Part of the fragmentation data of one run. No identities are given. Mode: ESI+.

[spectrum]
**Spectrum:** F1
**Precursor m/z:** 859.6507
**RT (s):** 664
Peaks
> 221.1757 | 4
> 287.1794 | 7
> 301.1436 | 4
> 302.1420 | 4
> 413.2644 | 100
> 414.2696 | 20
> 415.2670 | 8
> 417.3621 | 6
> 469.3773 | 29
> 470.3791 | 13

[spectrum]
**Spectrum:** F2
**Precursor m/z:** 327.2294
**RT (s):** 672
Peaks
> 97.0994 | 8
> 121.1015 | 10
> 137.1304 | 8
> 139.1090 | 7
> 141.0216 | 8
> 186.0978 | 9
> 231.8796 | 7
> 233.8996 | 8
> 325.2198 | 16
> 327.2273 | 100

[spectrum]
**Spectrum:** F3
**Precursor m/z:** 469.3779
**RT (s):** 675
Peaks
> 104.9719 | 9
> 184.9521 | 4
> 207.2138 | 4
> 287.1367 | 4
> 287.1728 | 47
> 288.1806 | 10
> 313.2180 | 4
> 367.7135 | 4
> 467.2480 | 4
> 469.3781 | 100

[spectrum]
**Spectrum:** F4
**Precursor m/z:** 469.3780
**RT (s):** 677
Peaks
> 104.9680 | 5
> 183.1161 | 3
> 255.0953 | 3
> 286.1404 | 3
> 287.1753 | 40
> 288.1781 | 16
> 289.1780 | 4
> 328.2070 | 3
> 335.1576 | 3
> 469.3796 | 100

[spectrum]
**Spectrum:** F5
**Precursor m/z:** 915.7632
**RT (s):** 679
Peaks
> 184.8821 | 5
> 287.1762 | 12
> 310.2289 | 6
> 325.0023 | 5
> 352.3112 | 5
> 469.3760 | 100
> 469.4597 | 6
> 470.3755 | 28
> 471.3842 | 6
> 745.4192 | 5

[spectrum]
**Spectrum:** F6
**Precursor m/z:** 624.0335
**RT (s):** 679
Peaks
> 331.9554 | 3
> 393.9681 | 3
> 413.9756 | 2
> 455.9864 | 3
> 475.9923 | 3
> 477.9882 | 5
> 540.0049 | 16
> 558.0149 | 3
> 622.0289 | 100
> 624.0373 | 3

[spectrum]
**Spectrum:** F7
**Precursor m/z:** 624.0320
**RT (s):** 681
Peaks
> 289.9426 | 3
> 393.9697 | 3
> 415.9691 | 3
> 455.9885 | 4
> 475.9925 | 5
> 477.9883 | 7
> 540.0043 | 15
> 558.0148 | 6
> 622.0286 | 100
> 624.0352 | 3

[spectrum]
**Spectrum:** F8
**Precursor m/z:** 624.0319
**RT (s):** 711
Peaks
> 331.9521 | 2
> 351.9597 | 2
> 393.9700 | 3
> 455.9860 | 3
> 475.9932 | 4
> 477.9879 | 5
> 540.0048 | 13
> 558.0157 | 5
> 622.0290 | 100

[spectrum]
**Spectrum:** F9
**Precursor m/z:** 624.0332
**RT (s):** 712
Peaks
> 393.9694 | 4
> 413.9758 | 3
> 415.9734 | 3
> 455.9876 | 4
> 475.9941 | 3
> 477.9890 | 6
> 540.0046 | 13
> 558.0142 | 6
> 622.0295 | 100
> 624.0348 | 3

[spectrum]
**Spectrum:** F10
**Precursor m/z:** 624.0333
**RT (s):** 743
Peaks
> 331.9533 | 3
> 393.9703 | 3
> 415.9737 | 2
> 455.9868 | 2
> 475.9914 | 4
> 477.9892 | 5
> 540.0059 | 14
> 558.0142 | 5
> 622.0295 | 100
> 624.0325 | 3

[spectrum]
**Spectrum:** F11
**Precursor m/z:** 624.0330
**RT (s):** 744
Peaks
> 351.9596 | 2
> 393.9707 | 3
> 413.9758 | 2
> 415.9714 | 2
> 455.9864 | 3
> 475.9930 | 3
> 477.9886 | 5
> 540.0054 | 13
> 558.0148 | 5
> 622.0291 | 100

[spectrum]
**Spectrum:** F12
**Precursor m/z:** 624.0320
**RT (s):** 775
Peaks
> 393.9711 | 4
> 413.9760 | 3
> 415.9725 | 2
> 455.9861 | 4
> 475.9937 | 4
> 477.9876 | 7
> 540.0049 | 13
> 558.0129 | 5
> 622.0291 | 100
> 624.0319 | 3

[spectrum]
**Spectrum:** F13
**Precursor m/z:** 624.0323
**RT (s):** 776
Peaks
> 393.9690 | 5
> 413.9738 | 2
> 415.9707 | 3
> 455.9863 | 4
> 475.9921 | 4
> 477.9883 | 6
> 540.0052 | 15
> 558.0165 | 5
> 622.0292 | 100
> 624.0330 | 2

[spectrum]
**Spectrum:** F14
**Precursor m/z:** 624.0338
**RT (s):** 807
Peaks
> 393.9706 | 3
> 413.9736 | 4
> 455.9872 | 3
> 475.9923 | 3
> 477.9881 | 6
> 540.0049 | 14
> 541.0057 | 2
> 558.0147 | 4
> 622.0291 | 100
> 624.0331 | 2

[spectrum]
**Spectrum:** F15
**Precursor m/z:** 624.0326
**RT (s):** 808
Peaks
> 393.9704 | 4
> 413.9766 | 3
> 415.9705 | 2
> 455.9857 | 3
> 475.9927 | 2
> 477.9882 | 5
> 540.0046 | 13
> 558.0156 | 5
> 622.0292 | 100

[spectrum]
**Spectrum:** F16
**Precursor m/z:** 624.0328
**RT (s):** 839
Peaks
> 393.9710 | 3
> 413.9743 | 2
> 415.9727 | 2
> 455.9857 | 3
> 475.9915 | 2
> 477.9886 | 5
> 540.0059 | 12
> 558.0150 | 4
> 622.0290 | 100
> 624.0327 | 2

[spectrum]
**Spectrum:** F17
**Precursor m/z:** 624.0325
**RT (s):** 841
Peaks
> 393.9685 | 3
> 415.9731 | 3
> 455.9860 | 3
> 475.9914 | 4
> 477.9878 | 5
> 540.0056 | 11
> 541.0087 | 3
> 558.0153 | 4
> 622.0292 | 100
> 624.0314 | 3

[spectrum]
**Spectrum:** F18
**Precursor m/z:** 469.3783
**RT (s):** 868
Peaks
> 160.1173 | 9
> 164.9231 | 9
> 169.0649 | 10
> 190.9967 | 9
> 224.0584 | 9
> 287.1747 | 42
> 297.0284 | 10
> 316.2079 | 9
> 429.3418 | 10
> 469.3760 | 100

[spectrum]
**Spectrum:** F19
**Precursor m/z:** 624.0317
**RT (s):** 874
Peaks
> 393.9715 | 3
> 413.9768 | 2
> 455.9871 | 3
> 475.9929 | 3
> 477.9881 | 4
> 540.0056 | 12
> 558.0172 | 4
> 622.0286 | 100
> 624.0344 | 2

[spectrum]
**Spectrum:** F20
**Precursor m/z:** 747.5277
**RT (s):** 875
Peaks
> 184.2204 | 6
> 233.1674 | 6
> 243.1208 | 6
> 254.1530 | 6
> 301.1385 | 100
> 302.1430 | 14
> 327.2290 | 11
> 469.3793 | 36
> 472.3787 | 8
> 679.1087 | 6

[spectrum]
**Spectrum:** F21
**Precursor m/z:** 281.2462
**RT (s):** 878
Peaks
> 105.0736 | 19
> 107.0877 | 10
> 123.1156 | 12
> 149.0239 | 100
> 149.1304 | 12
> 150.0294 | 10
> 163.1505 | 12
> 177.1648 | 12
> 191.1863 | 10
> 213.1278 | 11

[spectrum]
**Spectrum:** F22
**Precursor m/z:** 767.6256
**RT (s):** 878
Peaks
> 155.0916 | 3
> 277.2146 | 3
> 287.1764 | 4
> 321.2393 | 100
> 322.2443 | 25
> 323.2175 | 13
> 324.1966 | 4
> 464.3601 | 3
> 469.3767 | 30
> 470.3789 | 9

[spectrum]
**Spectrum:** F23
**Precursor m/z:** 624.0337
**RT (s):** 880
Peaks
> 327.2286 | 4
> 393.9698 | 4
> 415.9694 | 2
> 455.9851 | 3
> 475.9915 | 3
> 477.9878 | 6
> 540.0054 | 13
> 558.0161 | 6
> 622.0289 | 100
> 624.0316 | 2

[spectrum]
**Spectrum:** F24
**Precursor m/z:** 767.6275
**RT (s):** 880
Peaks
> 144.0766 | 5
> 319.2224 | 7
> 321.2386 | 100
> 322.2429 | 23
> 323.2196 | 16
> 326.2193 | 5
> 327.2297 | 8
> 469.3779 | 33
> 470.3817 | 17
> 471.3819 | 5

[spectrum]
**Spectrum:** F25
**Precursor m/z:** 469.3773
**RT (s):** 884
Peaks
> 104.9710 | 3
> 121.0684 | 3
> 127.9729 | 3
> 140.0663 | 7
> 140.0856 | 3
> 176.9866 | 3
> 287.1723 | 63
> 288.1744 | 6
> 305.1806 | 4
> 469.3761 | 100

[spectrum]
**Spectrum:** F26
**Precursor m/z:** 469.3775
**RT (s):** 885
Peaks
> 101.0561 | 2
> 104.9710 | 11
> 121.0674 | 3
> 155.0147 | 3
> 233.1956 | 2
> 287.1739 | 62
> 288.1744 | 10
> 305.1859 | 3
> 351.2517 | 3
> 469.3772 | 100

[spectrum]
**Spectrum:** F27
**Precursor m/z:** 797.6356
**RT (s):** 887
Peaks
> 287.1740 | 9
> 305.2425 | 11
> 306.2493 | 4
> 349.2341 | 9
> 350.2635 | 4
> 351.2499 | 100
> 352.2525 | 32
> 353.2567 | 6
> 469.3770 | 70
> 470.3807 | 17

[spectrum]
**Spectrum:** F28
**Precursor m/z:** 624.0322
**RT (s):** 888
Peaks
> 393.9702 | 3
> 455.9859 | 2
> 475.9933 | 3
> 477.9888 | 6
> 540.0051 | 13
> 558.0156 | 4
> 622.0290 | 100
> 624.0317 | 3

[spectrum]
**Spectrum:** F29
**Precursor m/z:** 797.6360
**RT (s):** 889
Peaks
> 287.1732 | 10
> 305.2443 | 11
> 349.2682 | 3
> 351.2500 | 100
> 352.2526 | 21
> 353.2558 | 3
> 469.3292 | 3
> 469.3762 | 54
> 470.3810 | 18
> 471.3823 | 4

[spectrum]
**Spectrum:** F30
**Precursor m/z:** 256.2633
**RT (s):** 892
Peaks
> 102.0921 | 14
> 116.1053 | 8
> 129.0797 | 9
> 130.1220 | 9
> 143.0871 | 10
> 181.0959 | 9
> 205.8964 | 8
> 207.1361 | 11
> 241.1936 | 8
> 256.2633 | 100

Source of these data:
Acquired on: maXis
Study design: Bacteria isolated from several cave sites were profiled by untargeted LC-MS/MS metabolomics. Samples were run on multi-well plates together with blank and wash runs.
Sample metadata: run type: blank
Study: Cave Bacteria Metabolic Profiling
